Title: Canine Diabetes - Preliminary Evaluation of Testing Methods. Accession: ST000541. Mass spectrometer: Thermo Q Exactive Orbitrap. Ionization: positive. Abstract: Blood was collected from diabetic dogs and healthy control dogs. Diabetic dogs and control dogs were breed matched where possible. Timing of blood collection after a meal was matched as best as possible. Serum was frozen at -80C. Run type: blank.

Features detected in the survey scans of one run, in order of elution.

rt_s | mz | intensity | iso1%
1009 | 81.520 | 2.5e5 | -
1009 | 721.575 | 1.3e5 | -
1009 | 385.337 | 1.1e5 | -
1009 | 777.231 | 1.0e5 | -
1009 | 83.080 | 9.6e4 | -
1009 | 108.056 | 8.4e4 | -
1009 | 93.503 | 8.4e4 | -
1009 | 74.096 | 3.7e5 | -
1009 | 100.076 | 1.1e5 | -
1009 | 131.573 | 1.2e5 | -
1009 | 88.509 | 7.9e4 | -
1010 | 92.006 | 1.0e5 | -
1010 | 91.008 | 3.7e5 | -
1010 | 142.526 | 9.0e4 | -
1010 | 198.017 | 8.3e4 | -
1010 | 185.626 | 6.9e4 | -
1010 | 110.990 | 3.3e5 | -
1010 | 325.936 | 1.8e5 | -
1010 | 111.987 | 1.3e5 | -
1010 | 144.113 | 1.1e5 | -
1010 | 83.040 | 9.7e4 | -
1010 | 92.503 | 3.6e5 | -
1010 | 180.989 | 7.5e4 | -
1011 | 105.953 | 1.2e5 | -
1011 | 112.051 | 1.1e5 | -
1011 | 141.983 | 3.0e5 | -
1011 | 924.269 | 1.9e5 | -
1011 | 187.983 | 1.6e5 | -
1011 | 166.108 | 7.2e4 | -
1011 | 110.896 | 7.5e4 | -
1011 | 111.050 | 2.9e5 | -
1011 | 112.048 | 1.1e5 | -
1012 | 111.143 | 9.3e4 | -
1012 | 83.080 | 8.2e4 | -
1012 | 92.006 | 1.4e5 | -
1012 | 929.222 | 7.2e4 | 88
1012 | 134.529 | 4.6e5 | -
1012 | 116.524 | 2.6e5 | -
1012 | 102.066 | 2.2e5 | -
1012 | 70.991 | 1.8e5 | -
1012 | 138.541 | 1.7e5 | -
1012 | 145.985 | 3.3e5 | -
1012 | 217.979 | 2.4e5 | -
1012 | 122.027 | 1.4e5 | -
1012 | 330.203 | 1.1e5 | -
1012 | 289.176 | 9.4e4 | -
1012 | 237.019 | 6.8e4 | -
1012 | 722.576 | 6.5e4 | -
1012 | 215.983 | 3.5e5 | -
1012 | 89.008 | 3.4e5 | -
1012 | 925.270 | 1.8e5 | -
1012 | 230.004 | 1.7e5 | -
1012 | 224.011 | 1.6e5 | -
1013 | 88.076 | 2.9e5 | -
1013 | 70.991 | 1.9e5 | -
1013 | 699.594 | 1.5e5 | -
1013 | 130.061 | 9.3e4 | -
1013 | 208.039 | 8.4e4 | -
1013 | 327.932 | 7.8e4 | -
1013 | 111.055 | 6.7e4 | -
1013 | 84.057 | 1.6e5 | -
1013 | 93.503 | 9.3e4 | -
1013 | 228.268 | 9.4e4 | -
1013 | 452.239 | 7.5e4 | -
1013 | 81.045 | 3.3e5 | -
1013 | 91.008 | 3.0e5 | -
1013 | 190.978 | 1.2e5 | -
1013 | 185.989 | 3.4e5 | -
1014 | 94.045 | 1.2e5 | -
1014 | 90.008 | 7.2e4 | -
1014 | 143.081 | 3.6e5 | -
1014 | 926.268 | 1.5e5 | 58
1014 | 116.071 | 7.6e4 | -
1014 | 229.010 | 1.2e5 | -
1014 | 176.952 | 1.1e5 | -
1014 | 114.518 | 7.4e4 | -
1014 | 70.991 | 1.7e5 | -
1014 | 111.066 | 1.1e5 | -
1015 | 137.107 | 1.1e5 | -
1015 | 103.955 | 2.8e5 | -
1015 | 174.956 | 1.8e5 | -
1015 | 207.124 | 6.8e4 | -
1015 | 123.091 | 2.7e5 | -
1015 | 83.081 | 8.8e4 | -
1015 | 84.057 | 1.5e5 | -
1015 | 98.961 | 8.1e4 | -
1015 | 181.014 | 3.5e5 | -
1015 | 130.533 | 2.7e5 | -
1015 | 111.052 | 2.6e5 | -
1015 | 131.575 | 1.2e5 | -
1016 | 71.060 | 1.6e5 | -
1016 | 270.315 | 2.8e5 | -
1016 | 94.065 | 1.4e5 | -
1016 | 567.439 | 9.5e4 | -
1016 | 88.509 | 7.6e4 | -
1016 | 125.529 | 1.3e5 | -
1016 | 184.017 | 8.7e4 | -
1016 | 702.211 | 7.4e4 | 55
1016 | 183.988 | 6.7e4 | -
1016 | 182.022 | 2.4e5 | -
